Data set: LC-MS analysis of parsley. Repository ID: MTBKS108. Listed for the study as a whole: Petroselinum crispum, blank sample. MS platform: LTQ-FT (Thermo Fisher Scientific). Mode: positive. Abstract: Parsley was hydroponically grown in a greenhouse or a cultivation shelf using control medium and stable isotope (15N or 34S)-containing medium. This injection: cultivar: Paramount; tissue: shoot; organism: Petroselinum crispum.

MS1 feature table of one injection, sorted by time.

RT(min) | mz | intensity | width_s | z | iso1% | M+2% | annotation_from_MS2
13.19 | 1407.428 | 1.6e5 | 17 | 1 | 59 | 27 |
13.22 | 723.195 | 1.1e6 | 26 | 1 | 24 | 6 |
13.22 | 1065.312 | 4.4e5 | 20 | 1 | 43 | 16 |
13.43 | 385.134 | 1.8e5 | 14 | 1 | 13 | - |
13.68 | 263.016 | 5.0e5 | 17 | - | - | - |
13.81 | 249.037 | 2.4e5 | 9 | 1 | 8 | 5 |
13.84 | 543.132 | 4.2e5 | 8 | 1 | 18 | 6 |
13.89 | 607.208 | 5.3e5 | 8 | 1 | 34 | 6 |
13.89 | 664.116 | 3.8e5 | 9 | 1 | 22 | - |
13.89 | 645.164 | 1.8e5 | 6 | - | - | - |
13.89 | 659.143 | 1.8e5 | 8 | 1 | 29 | - |
13.91 | 348.070 | 3.4e5 | 6 | - | - | - |
13.91 | 621.187 | 2.7e5 | 7 | 1 | 37 | - |
13.91 | 614.326 | 2.0e5 | 10 | - | - | - |
13.91 | 552.897 | 1.7e5 | 7 | - | - | - |
13.91 | 691.114 | 1.7e5 | 10 | - | - | - |
13.94 | 332.134 | 2.8e5 | 9 | 1 | 18 | - |
13.94 | 648.171 | 2.3e5 | 7 | 1 | 21 | - |
13.94 | 930.266 | 2.1e5 | 7 | 1 | 35 | - |
13.94 | 562.952 | 1.7e5 | 13 | - | - | - |
13.94 | 576.150 | 1.6e5 | 9 | 1 | 19 | - |
13.94 | 954.266 | 1.5e5 | 9 | 1 | 35 | - |
13.94 | 916.287 | 1.4e5 | 7 | 1 | 43 | - |
13.94 | 517.717 | 1.4e5 | 13 | - | - | - |
13.94 | 962.245 | 1.4e5 | 13 | - | - | - |
13.96 | 310.086 | 4.3e6 | 9 | 1 | 9 | 1 |
13.96 | 308.091 | 3.1e5 | 9 | 1 | 9 | - |
13.96 | 606.197 | 2.9e5 | 7 | - | - | - |
13.96 | 964.826 | 1.5e5 | 13 | - | - | - |
13.99 | 694.213 | 3.0e5 | 7 | 1 | 28 | - |
13.99 | 680.234 | 2.4e5 | 11 | 1 | 23 | - |
13.99 | 614.335 | 1.6e5 | 13 | - | - | - |
14.01 | 652.202 | 1.7e5 | 14 | 1 | 24 | - |
14.13 | 409.110 | 1.4e5 | 43 | 1 | 16 | 9 |
14.18 | 613.137 | 2.0e5 | 16 | 1 | 22 | 6 |
14.23 | 242.990 | 1.9e5 | 17 | 1 | 6 | 7 |
14.26 | 447.017 | 1.5e5 | 13 | 1 | 16 | 6 |
14.29 | 585.106 | 3.0e5 | 21 | 1 | 20 | 6 |
14.62 | 381.079 | 4.0e5 | 34 | 1 | 12 | 7 |
14.76 | 230.989 | 2.5e5 | 38 | - | - | - |
14.85 | 230.990 | 3.2e5 | 36 | - | - | - |
14.94 | 423.017 | 3.0e5 | 33 | 1 | 12 | 4 |
14.97 | 647.075 | 2.3e5 | 33 | 1 | 22 | - |
15.10 | 532.136 | 2.2e5 | 36 | 2 | 44 | - |
15.16 | 455.048 | 1.5e5 | 48 | 1 | 15 | 6 |
15.25 | 663.143 | 1.7e5 | 55 | - | - | - |
15.31 | 417.196 | 2.9e5 | 79 | 1 | 18 | 3 |
15.34 | 540.169 | 1.9e5 | 28 | 2 | 43 | - |
15.45 | 247.058 | 1.4e5 | 19 | 1 | 7 | 9 |
15.57 | 444.156 | 1.6e5 | 43 | 2 | 33 | - |
15.63 | 247.058 | 1.6e5 | 14 | - | - | - |
15.66 | 548.203 | 2.8e5 | 39 | 1 | 18 | - |
18.21 | 379.100 | 1.8e5 | 139 | - | - | - |
19.60 | 417.196 | 3.1e5 | 6 | - | - | - |
19.60 | 183.086 | 2.4e5 | 14 | - | - | - |
19.60 | 371.154 | 2.3e5 | 6 | - | - | - |
19.60 | 962.245 | 1.8e5 | 12 | - | - | - |
19.60 | 964.825 | 1.7e5 | 12 | - | - | - |
19.60 | 562.952 | 1.7e5 | 12 | - | - | - |
19.60 | 517.718 | 1.7e5 | 12 | - | - | - |
19.60 | 959.679 | 1.6e5 | 9 | - | - | - |
19.60 | 209.102 | 1.6e5 | 7 | - | - | - |
19.60 | 614.337 | 1.5e5 | 13 | - | - | - |
19.60 | 552.912 | 1.5e5 | 8 | - | - | - |
19.63 | 183.086 | 2.2e5 | 14 | - | - | - |
19.63 | 691.123 | 1.5e5 | 12 | - | - | - |
20.27 | 619.166 | 1.9e5 | 5 | - | - | - |
20.27 | 916.287 | 1.7e5 | 5 | - | - | - |
20.29 | 310.086 | 2.6e6 | 6 | 1 | 10 | 1 |
20.29 | 650.223 | 2.8e5 | 8 | 1 | 18 | - |
20.29 | 664.115 | 2.8e5 | 6 | 1 | 24 | - |
20.29 | 308.091 | 1.9e5 | 6 | - | - | - |
20.32 | 606.197 | 1.5e5 | 6 | - | - | - |
20.37 | 332.134 | 2.6e5 | 9 | 1 | 13 | - |
21.38 | 417.196 | 1.1e6 | 24 | 1 | 15 | 2 |
21.38 | 548.203 | 4.8e5 | 27 | 2 | 42 | - |
21.38 | 444.156 | 1.7e5 | 31 | 2 | 45 | - |
21.41 | 371.154 | 3.1e5 | 24 | 1 | 17 | - |
21.51 | 547.699 | 2.4e5 | 26 | - | - | - |
21.55 | 358.170 | 2.3e5 | 54 | 1 | 15 | - |
21.55 | 470.108 | 1.5e5 | 33 | 1 | 17 | - |
21.61 | 379.100 | 1.8e5 | 139 | - | - | - |
24.98 | 379.100 | 2.5e5 | 19 | 1 | 12 | 5 |
25.01 | 698.306 | 1.6e6 | 13 | 1 | 24 | 5 |
25.01 | 358.170 | 7.3e5 | 15 | 1 | 9 | 1 |
25.01 | 719.237 | 3.8e5 | 13 | 1 | 25 | 5 |
25.01 | 473.186 | 3.0e5 | 11 | 1 | 19 | - |
25.01 | 605.229 | 2.2e5 | 10 | 1 | 23 | 6 |
25.01 | 386.202 | 1.5e5 | 15 | 1 | 14 | - |
26.15 | 542.118 | 4.7e5 | 11 | 1 | 18 | 2 |
26.30 | 583.242 | 1.9e5 | 14 | 2 | 45 | - |
26.80 | 582.738 | 2.7e5 | 14 | - | - | - |
26.80 | 472.187 | 1.7e5 | 16 | 2 | 49 | - |
26.83 | 583.242 | 4.6e5 | 16 | 2 | 47 | - |
26.83 | 445.228 | 2.6e5 | 14 | 1 | 18 | - |
26.83 | 498.139 | 2.3e5 | 22 | 1 | 21 | - |
26.83 | 568.262 | 1.5e5 | 18 | 2 | 54 | - |
27.33 | 474.181 | 1.7e5 | 26 | 1 | 19 | - |
27.33 | 411.113 | 1.6e5 | 22 | 1 | 14 | - |
27.82 | 726.338 | 7.4e5 | 15 | 1 | 26 | 6 |
28.18 | 372.186 | 8.5e5 | 15 | 1 | 11 | 2 |
28.18 | 747.268 | 1.9e5 | 15 | 1 | 25 | 7 |
28.18 | 393.116 | 1.7e5 | 19 | 1 | 13 | 8 |
28.21 | 726.338 | 1.3e6 | 15 | 1 | 26 | 6 |
28.21 | 487.202 | 2.6e5 | 11 | 1 | 21 | 4 |
28.21 | 619.244 | 2.3e5 | 11 | 1 | 22 | - |
28.21 | 400.218 | 1.7e5 | 15 | 1 | 19 | - |
28.21 | 295.102 | 1.6e5 | 15 | 1 | 9 | - |
28.24 | 520.238 | 9.9e5 | 19 | 1 | 21 | 2 |
28.72 | 589.196 | 1.9e6 | 13 | 1 | 20 | 4 |
28.72 | 606.223 | 5.5e5 | 13 | 1 | 21 | 4 |
28.72 | 312.129 | 3.8e5 | 16 | 1 | 10 | - |
28.72 | 277.092 | 1.9e5 | 15 | 1 | 10 | - |
28.72 | 627.153 | 1.7e5 | 16 | 1 | 23 | 5 |
28.75 | 543.155 | 2.6e5 | 13 | 1 | 22 | 5 |
28.87 | 460.181 | 1.1e6 | 20 | 1 | 18 | 2 |
28.93 | 520.238 | 1.6e5 | 13 | 1 | 25 | - |
29.24 | 589.197 | 7.0e5 | 13 | 1 | 21 | 3 |
29.24 | 312.129 | 2.5e5 | 15 | 1 | 10 | - |
29.24 | 606.224 | 2.3e5 | 13 | 1 | 23 | 4 |
29.68 | 729.353 | 3.3e5 | 14 | 1 | 34 | 7 | C38H46FN8O6+
29.68 | 382.207 | 1.4e5 | 14 | 1 | 14 | - |
30.73 | 825.322 | 4.7e5 | 11 | 1 | 34 | 8 |
30.73 | 339.092 | 2.7e5 | 17 | 1 | 11 | - |
30.73 | 430.192 | 2.5e5 | 15 | 1 | 16 | - |
30.73 | 413.165 | 1.6e5 | 17 | 1 | 16 | - |
30.91 | 610.328 | 1.4e5 | 13 | 1 | 23 | 5 |
30.94 | 314.181 | 3.6e5 | 18 | 1 | 10 | 1 |
30.97 | 342.212 | 1.8e5 | 35 | - | - | - |
31.03 | 825.322 | 4.1e5 | 11 | 1 | 30 | 9 |
31.12 | 446.223 | 1.6e5 | 13 | 1 | 18 | 3 |
32.13 | 364.196 | 2.2e5 | 19 | 1 | 18 | 2 |
32.13 | 693.332 | 2.0e5 | 14 | 1 | 32 | 6 |
32.13 | 715.314 | 1.9e5 | 19 | 1 | 35 | 7 |
32.85 | 617.228 | 6.5e5 | 13 | 1 | 23 | 4 |
32.85 | 634.255 | 3.3e5 | 13 | 1 | 23 | 5 |
32.85 | 326.144 | 2.7e5 | 32 | 1 | 10 | - |
32.85 | 557.171 | 1.4e5 | 13 | 1 | 23 | - |
33.26 | 450.197 | 1.8e5 | 15 | 1 | 20 | 3 |
33.61 | 655.270 | 3.5e5 | 21 | - | - | - |
33.73 | 687.333 | 2.3e5 | 15 | 1 | 31 | 7 |
33.73 | 817.265 | 1.7e5 | 13 | 1 | 37 | 9 |
33.80 | 483.243 | 2.5e5 | 15 | 1 | 21 | - |
33.83 | 651.239 | 2.0e5 | 12 | 1 | 35 | 7 |
33.89 | 339.092 | 1.4e5 | 15 | - | - | - |
33.98 | 613.176 | 9.3e5 | 26 | 1 | 25 | 5 |
33.98 | 595.165 | 4.0e5 | 22 | 1 | 25 | 4 |
34.20 | 464.176 | 2.9e5 | 31 | 1 | 19 | 2 |
34.20 | 339.092 | 1.5e5 | 17 | 1 | 16 | - |
34.23 | 832.344 | 1.4e5 | 18 | 1 | 38 | 9 |
34.26 | 625.176 | 3.3e5 | 19 | 1 | 28 | 5 |
34.35 | 501.218 | 2.5e5 | 15 | 1 | 20 | 4 |
34.38 | 754.370 | 7.4e5 | 15 | 1 | 28 | 6 |
34.38 | 386.202 | 5.8e5 | 26 | 1 | 13 | 1 |
34.38 | 633.260 | 1.6e5 | 11 | 1 | 25 | - |
34.95 | 649.291 | 2.1e5 | 17 | 1 | 29 | 5 |
34.98 | 611.160 | 2.0e5 | 22 | 1 | 29 | - |
35.39 | 597.181 | 2.1e5 | 25 | 1 | 28 | 4 |
35.84 | 463.123 | 2.1e5 | 22 | 1 | 26 | - |
35.87 | 543.254 | 3.3e5 | 24 | 1 | 26 | 5 |
35.90 | 487.207 | 3.6e5 | 15 | 1 | 25 | 2 |
36.06 | 486.226 | 4.9e5 | 29 | - | - | - |
36.09 | 611.160 | 6.0e5 | 16 | 1 | 28 | 5 | C27H31O16+
36.20 | 344.134 | 2.4e5 | 32 | 1 | 16 | - |
36.25 | 485.222 | 2.8e6 | 29 | - | - | - |
36.30 | 817.218 | 5.2e5 | 13 | 1 | 39 | 10 |
36.47 | 487.192 | 5.4e5 | 14 | 1 | 17 | 2 |
36.56 | 641.170 | 2.0e6 | 16 | 1 | 25 | 4 |
36.71 | 355.102 | 4.3e5 | 32 | 1 | 15 | 1 |
36.83 | 595.164 | 3.1e6 | 17 | 1 | 24 | 4 |
36.90 | 787.205 | 3.3e6 | 11 | 1 | 33 | 7 |
37.02 | 697.161 | 1.6e5 | 20 | 1 | 29 | 6 |
37.04 | 757.197 | 3.0e5 | 12 | 1 | 36 | 9 |
37.30 | 420.186 | 6.4e5 | 18 | 1 | 17 | 1 |
37.30 | 822.338 | 5.8e5 | 13 | 1 | 33 | 8 |
37.43 | 760.265 | 4.0e5 | 14 | 1 | 36 | 8 |
37.54 | 358.112 | 4.5e5 | 15 | 1 | 13 | - |
37.62 | 697.159 | 2.3e6 | 18 | 1 | 27 | 6 |
37.68 | 519.243 | 4.2e5 | 16 | 1 | 24 | 2 |
37.73 | 831.233 | 1.5e6 | 11 | 1 | 35 | 8 |
37.73 | 441.233 | 2.6e5 | 13 | 1 | 20 | - |
38.05 | 1453.341 | 1.6e5 | 16 | 1 | 70 | 33 |
38.07 | 727.147 | 4.0e5 | 20 | 1 | 36 | 8 |
38.10 | 727.169 | 8.8e6 | 18 | 1 | 26 | 5 |
38.15 | 521.202 | 2.5e5 | 27 | 1 | 26 | 3 |
38.18 | 771.213 | 5.6e5 | 13 | 1 | 37 | 9 |
38.23 | 697.161 | 2.0e5 | 17 | 1 | 39 | 8 |
38.32 | 441.233 | 1.3e6 | 15 | 1 | 16 | 2 |
38.54 | 801.221 | 1.2e7 | 12 | 1 | 32 | 7 |
38.59 | 333.191 | 2.1e5 | 16 | 1 | 16 | - |
38.75 | 771.212 | 1.3e6 | 12 | 1 | 35 | 7 |
38.87 | 697.161 | 9.2e5 | 17 | 1 | 29 | 7 |
38.94 | 387.201 | 2.9e6 | 15 | 1 | 16 | 1 |
38.94 | 773.396 | 4.7e5 | 12 | 1 | 40 | 10 |
39.17 | 727.171 | 5.9e5 | 16 | 1 | 30 | 6 |
39.20 | 499.238 | 5.5e5 | 46 | 1 | 19 | - |
39.51 | 389.217 | 3.4e5 | 14 | 1 | 17 | - |
39.65 | 571.223 | 2.4e5 | 28 | 1 | 25 | 3 |
39.65 | 465.233 | 1.5e5 | 16 | 1 | 20 | - |
39.68 | 482.260 | 1.6e5 | 13 | 1 | 21 | - |
39.80 | 452.191 | 1.1e6 | 16 | 1 | 18 | 2 |
39.88 | 499.238 | 7.0e5 | 20 | 1 | 21 | 2 |
40.10 | 521.202 | 1.5e5 | 20 | 1 | 27 | - |
40.19 | 389.217 | 3.6e5 | 14 | 1 | 18 | 2 |
40.22 | 783.160 | 9.1e5 | 18 | 1 | 30 | 8 |
40.22 | 363.165 | 6.1e5 | 14 | 1 | 13 | 1 |
40.42 | 813.208 | 3.3e5 | 16 | 1 | 36 | 10 |
40.48 | 413.108 | 1.9e5 | 28 | 1 | 20 | - |
40.57 | 340.160 | 1.7e5 | 24 | 1 | 14 | - |
40.60 | 813.171 | 8.6e5 | 18 | 1 | 33 | 9 |
40.60 | 645.260 | 6.1e5 | 20 | 1 | 27 | 5 |
40.60 | 305.123 | 1.5e5 | 24 | 1 | 9 | - |
40.63 | 499.238 | 2.4e5 | 15 | 1 | 20 | - |
40.79 | 496.181 | 2.3e5 | 20 | 1 | 22 | 3 |
40.85 | 434.202 | 1.9e5 | 15 | 1 | 22 | 2 |
40.97 | 455.249 | 2.2e5 | 21 | 1 | 23 | - |
40.97 | 474.254 | 1.8e5 | 13 | 1 | 15 | - |
41.07 | 495.150 | 1.5e5 | 21 | 1 | 30 | - |
41.27 | 441.233 | 2.0e5 | 14 | 1 | 19 | - |
41.37 | 553.249 | 2.3e5 | 12 | 1 | 25 | 4 |
41.43 | 611.161 | 3.2e5 | 12 | 1 | 27 | 6 |
41.79 | 344.134 | 2.8e5 | 29 | 1 | 21 | - |
41.81 | 455.249 | 1.5e5 | 14 | 1 | 24 | - |
41.84 | 599.196 | 1.5e6 | 14 | 1 | 26 | 4 |
41.87 | 653.208 | 1.8e5 | 23 | 1 | 35 | 7 |
42.05 | 473.202 | 2.8e5 | 20 | 1 | 20 | - |
42.05 | 456.186 | 2.4e5 | 17 | 1 | 22 | - |
42.08 | 609.145 | 2.6e5 | 15 | 1 | 26 | - |
42.08 | 413.108 | 1.4e5 | 17 | 1 | 16 | - |
42.18 | 611.160 | 1.3e6 | 14 | 1 | 23 | 4 |
42.54 | 549.254 | 1.1e6 | 14 | 1 | 22 | 3 |
42.67 | 690.237 | 1.5e7 | 11 | 1 | 29 | 5 |
42.67 | 581.151 | 1.6e5 | 15 | 1 | 26 | - |
42.80 | 608.219 | 2.1e5 | 19 | 1 | 30 | 6 |
42.87 | 503.191 | 1.6e6 | 16 | 1 | 24 | 2 |
42.87 | 704.255 | 2.8e5 | 13 | 1 | 34 | 7 |
42.94 | 690.238 | 1.5e7 | 10 | 1 | 29 | 5 |
43.03 | 734.229 | 7.5e5 | 10 | 1 | 33 | 6 | C33H40BrF3N7O4+
43.11 | 841.350 | 1.9e5 | 13 | 1 | 40 | 12 |
43.45 | 720.249 | 1.3e6 | 12 | 1 | 33 | 6 |
43.45 | 479.273 | 2.1e5 | 13 | 2 | 47 | - |
43.45 | 395.191 | 2.1e5 | 34 | 1 | 15 | - |
43.54 | 503.249 | 4.6e5 | 13 | 1 | 23 | 2 |
43.67 | 734.228 | 1.6e6 | 14 | 1 | 31 | 6 |
43.70 | 720.249 | 1.2e6 | 10 | - | - | - |
43.77 | 345.083 | 2.1e5 | 22 | 1 | 17 | - |
44.12 | 677.193 | 1.7e5 | 21 | 1 | 28 | 6 |
44.18 | 694.219 | 2.1e5 | 21 | 1 | 27 | 7 |
44.28 | 682.160 | 3.2e5 | 17 | 1 | 31 | 7 |
44.34 | 389.181 | 1.4e5 | 16 | 1 | 16 | - |
44.37 | 787.208 | 3.9e5 | 15 | 1 | 35 | 10 |
44.37 | 465.233 | 3.5e5 | 15 | 1 | 23 | - |
44.44 | 505.264 | 1.6e6 | 13 | 1 | 21 | 2 |
44.44 | 373.222 | 2.4e5 | 13 | 1 | 19 | - |
44.50 | 813.208 | 3.0e5 | 15 | 1 | 36 | 9 |
44.53 | 764.240 | 2.4e5 | 13 | 1 | 35 | 7 |
44.69 | 433.113 | 2.6e5 | 15 | 1 | 20 | 2 |
44.72 | 783.244 | 1.6e5 | 17 | 1 | 36 | - |
44.78 | 695.145 | 7.1e5 | 13 | 1 | 27 | 6 |
44.78 | 817.219 | 4.6e5 | 23 | 1 | 33 | 9 |
44.88 | 825.208 | 2.2e6 | 15 | 1 | 34 | 8 |
44.88 | 413.108 | 1.7e6 | 25 | 1 | 18 | 2 |
44.88 | 430.134 | 5.8e5 | 27 | 1 | 16 | - |
44.88 | 845.272 | 3.5e5 | 15 | 1 | 42 | 13 |
44.88 | 842.236 | 3.4e5 | 13 | 1 | 33 | 12 |
44.88 | 661.161 | 3.3e5 | 19 | 1 | 29 | - |
44.88 | 458.166 | 1.4e5 | 23 | 1 | 17 | - |
44.91 | 497.114 | 3.2e5 | 21 | 1 | 20 | 4 |
44.91 | 1237.311 | 1.5e5 | 14 | 1 | 52 | 26 |
44.97 | 635.255 | 2.0e5 | 19 | 1 | 29 | - |
45.01 | 555.156 | 2.2e5 | 19 | 1 | 22 | - |
45.04 | 883.250 | 9.9e5 | 21 | 1 | 41 | 12 |
45.04 | 719.203 | 4.7e5 | 19 | 1 | 36 | 10 |
45.04 | 777.245 | 3.7e5 | 17 | 1 | 34 | 11 |
45.04 | 900.278 | 2.7e5 | 21 | 1 | 38 | 12 |
45.04 | 613.198 | 2.1e5 | 15 | 1 | 22 | - |
45.07 | 471.149 | 2.9e6 | 19 | 1 | 18 | 2 |
45.07 | 488.176 | 6.3e5 | 19 | 1 | 20 | 3 |
45.07 | 941.293 | 5.8e5 | 17 | 1 | 45 | 13 |
45.07 | 958.320 | 1.7e5 | 17 | 1 | 43 | 16 |
45.07 | 325.113 | 1.6e5 | 19 | 1 | 11 | - |
45.10 | 307.102 | 8.7e5 | 19 | 1 | 12 | 2 |
45.10 | 697.162 | 3.2e5 | 13 | 1 | 31 | 7 |
45.10 | 516.208 | 1.8e5 | 25 | 1 | 27 | - |
45.13 | 667.151 | 6.8e5 | 15 | 1 | 33 | 6 |
45.20 | 665.282 | 3.5e5 | 14 | 1 | 32 | 8 |
45.20 | 589.192 | 1.5e5 | 20 | 1 | 35 | - |
45.22 | 1035.300 | 5.7e5 | 7 | 1 | 50 | 16 |
45.22 | 977.257 | 4.4e5 | 9 | 1 | 43 | 18 |
45.28 | 271.060 | 4.3e5 | 10 | 1 | 9 | - |
45.28 | 433.171 | 2.3e5 | 17 | 1 | 17 | - |
45.39 | 565.142 | 1.3e6 | 30 | 1 | 35 | 4 |
45.42 | 565.154 | 3.6e7 | 25 | 1 | 23 | 3 |
45.42 | 271.060 | 6.1e5 | 18 | 1 | 16 | - |
45.47 | 1130.308 | 2.0e6 | 30 | 1 | 34 | 10 |
45.56 | 1129.302 | 4.0e6 | 30 | - | - | - |
45.67 | 371.207 | 1.6e5 | 13 | 1 | 23 | - |
45.72 | 993.289 | 3.1e5 | 19 | 1 | 43 | 17 |
45.81 | 599.197 | 5.6e5 | 12 | 1 | 28 | 5 |
45.81 | 429.139 | 3.8e5 | 19 | 1 | 21 | - |
45.97 | 695.293 | 5.3e5 | 22 | 1 | 32 | 6 |
45.97 | 1159.315 | 3.7e5 | 21 | 1 | 55 | 23 |
46.00 | 449.108 | 1.4e5 | 15 | 1 | 22 | - |
46.06 | 1189.326 | 1.1e6 | 13 | 1 | 55 | 20 |
46.09 | 595.164 | 8.7e6 | 17 | - | - | - |
46.09 | 597.172 | 3.1e5 | 15 | 1 | 17 | - |
46.09 | 301.071 | 1.7e5 | 15 | 1 | 20 | - |
46.38 | 301.071 | 3.0e5 | 8 | - | - | - |
46.50 | 595.164 | 1.7e7 | 24 | 1 | 22 | 3 |
46.50 | 1189.323 | 3.0e6 | 18 | 1 | 58 | 19 |
46.52 | 1189.253 | 2.3e5 | 22 | 1 | 52 | 21 |
46.69 | 597.181 | 2.8e5 | 10 | 1 | 30 | 6 |
46.75 | 373.222 | 3.9e5 | 12 | 1 | 16 | - |
46.75 | 535.109 | 1.8e5 | 14 | 1 | 26 | - |
46.91 | 651.154 | 6.5e6 | 14 | 1 | 25 | 5 |
47.03 | 663.266 | 1.6e5 | 17 | 1 | 32 | 7 |
47.05 | 593.281 | 1.7e5 | 13 | 1 | 26 | 5 |
47.08 | 565.155 | 4.0e5 | 48 | 1 | 27 | 4 |
47.30 | 433.112 | 1.6e6 | 13 | 1 | 18 | 1 |
47.30 | 865.220 | 1.5e5 | 10 | 1 | 44 | 13 |
47.37 | 737.229 | 1.9e5 | 11 | 1 | 36 | 9 |
47.41 | 900.379 | 2.1e5 | 10 | 1 | 48 | 14 |
47.44 | 677.283 | 2.8e5 | 15 | 1 | 35 | 39 |
47.46 | 679.297 | 2.3e6 | 12 | 1 | 33 | 6 |
47.51 | 653.171 | 6.2e5 | 10 | 1 | 29 | 7 |
47.55 | 1119.379 | 7.8e5 | 9 | 1 | 54 | 19 |
47.55 | 521.129 | 1.8e5 | 13 | 1 | 26 | - |
47.58 | 937.450 | 1.0e6 | 9 | 1 | 42 | 12 |
47.58 | 469.228 | 7.8e5 | 11 | 1 | 20 | 3 |
47.58 | 339.092 | 3.5e5 | 11 | 1 | 13 | - |
47.58 | 486.255 | 3.3e5 | 12 | 1 | 21 | - |
47.58 | 271.060 | 2.0e5 | 11 | - | - | - |
47.63 | 1304.319 | 2.1e5 | 46 | 1 | 32 | 10 |
47.72 | 614.339 | 1.6e5 | 13 | - | - | - |
47.77 | 271.060 | 7.0e5 | 18 | 1 | 17 | - |
47.80 | 651.154 | 8.7e7 | 26 | 1 | 31 | 6 | C32H31F3KN2O5S+
47.80 | 271.059 | 1.9e5 | 18 | - | - | - |
47.80 | 552.920 | 1.5e5 | 16 | - | - | - |
47.83 | 651.136 | 3.1e6 | 32 | 1 | 36 | 7 |
47.83 | 691.157 | 1.5e5 | 8 | - | - | - |
47.83 | 843.097 | 1.4e5 | 96 | - | - | - |
47.86 | 614.351 | 1.6e5 | 17 | - | - | - |
47.86 | 562.953 | 1.5e5 | 94 | - | - | - |
47.88 | 614.366 | 1.6e5 | 10 | - | - | - |
47.91 | 964.826 | 1.5e5 | 101 | - | - | - |
47.94 | 691.148 | 1.5e5 | 6 | - | - | - |
48.04 | 614.330 | 1.6e5 | 12 | - | - | - |
48.11 | 1301.308 | 3.2e6 | 41 | 1 | 59 | 22 |
48.30 | 1331.320 | 9.6e5 | 17 | 1 | 64 | 26 |
48.32 | 598.227 | 1.3e7 | 21 | 1 | 28 | 4 |
48.47 | 463.124 | 2.2e5 | 12 | 1 | 20 | - |
48.54 | 457.207 | 3.3e5 | 16 | 1 | 29 | - |
48.61 | 1363.336 | 6.6e5 | 40 | - | - | - |
48.66 | 474.197 | 1.7e5 | 8 | - | - | - |
48.68 | 1364.340 | 2.3e5 | 36 | - | - | - |
48.71 | 681.164 | 3.8e7 | 36 | 1 | 28 | 5 | C33H33F3KN2O6S+
48.71 | 1361.328 | 2.1e6 | 41 | 1 | 68 | - |
48.71 | 301.071 | 3.7e5 | 17 | 1 | 16 | - |
48.76 | 446.166 | 7.9e5 | 18 | 1 | 20 | 3 |
48.76 | 411.129 | 2.9e5 | 12 | 1 | 19 | - |
48.81 | 551.140 | 2.2e5 | 18 | 1 | 31 | - |
48.81 | 552.911 | 1.4e5 | 19 | - | - | - |
48.83 | 429.139 | 9.8e5 | 19 | 1 | 19 | 2 |
48.83 | 857.274 | 4.5e5 | 15 | 1 | 44 | 13 |
48.83 | 411.129 | 3.6e5 | 6 | 1 | 20 | - |
48.83 | 677.194 | 2.5e5 | 15 | 1 | 29 | 10 |
48.83 | 874.300 | 2.5e5 | 14 | 1 | 30 | 10 |
48.83 | 474.198 | 2.2e5 | 7 | 1 | 27 | - |
48.83 | 393.118 | 2.0e5 | 19 | - | - | - |
48.88 | 1109.301 | 6.3e5 | 24 | 1 | 49 | 21 |
48.90 | 614.345 | 1.7e5 | 20 | - | - | - |
48.92 | 724.357 | 2.2e5 | 16 | 1 | 36 | - |
48.92 | 522.224 | 2.0e5 | 15 | 1 | 29 | - |
48.95 | 679.295 | 2.0e7 | 13 | 1 | 26 | 4 |
48.95 | 647.272 | 1.9e5 | 13 | 1 | 43 | - |
48.95 | 614.327 | 1.6e5 | 9 | - | - | - |
49.03 | 642.218 | 2.6e6 | 19 | 1 | 29 | 5 |
49.20 | 1417.319 | 1.6e5 | 15 | 1 | 67 | 35 |
49.27 | 737.154 | 8.6e6 | 17 | 1 | 26 | 5 |
49.27 | 677.283 | 3.2e5 | 17 | 1 | 37 | - |
49.40 | 459.223 | 7.8e5 | 14 | 1 | 19 | 2 |
49.47 | 665.208 | 6.3e5 | 13 | 1 | 29 | 7 |
49.52 | 651.155 | 1.5e6 | 49 | 1 | 27 | - | C32H31F3KN2O5S+
49.52 | 823.230 | 4.6e5 | 16 | 1 | 37 | 9 |
49.83 | 609.182 | 2.1e5 | 11 | 1 | 29 | 6 |
49.90 | 271.060 | 2.0e5 | 13 | - | - | - |
50.00 | 519.102 | 6.0e5 | 17 | 1 | 24 | 3 |
50.03 | 519.112 | 1.4e7 | 19 | 1 | 19 | 2 |
50.03 | 1037.221 | 1.0e6 | 14 | 1 | 52 | 19 |
50.03 | 271.060 | 2.7e5 | 14 | 1 | 14 | - |
50.14 | 767.167 | 5.6e5 | 36 | 1 | 33 | 8 |
50.19 | 613.270 | 5.1e5 | 15 | 1 | 26 | 4 |
50.26 | 555.229 | 2.2e5 | 16 | 1 | 25 | 6 |
50.29 | 572.255 | 1.7e5 | 16 | 1 | 27 | 5 |
50.36 | 711.193 | 1.6e5 | 12 | 1 | 32 | 11 |
50.36 | 598.228 | 1.5e5 | 19 | 1 | 29 | 7 |
50.55 | 679.187 | 1.7e5 | 22 | 1 | 37 | 10 |
50.57 | 737.193 | 4.6e5 | 16 | 1 | 35 | 8 |
50.77 | 677.281 | 2.1e6 | 14 | 1 | 29 | 6 |
50.80 | 693.277 | 1.7e5 | 18 | 1 | 35 | 12 |
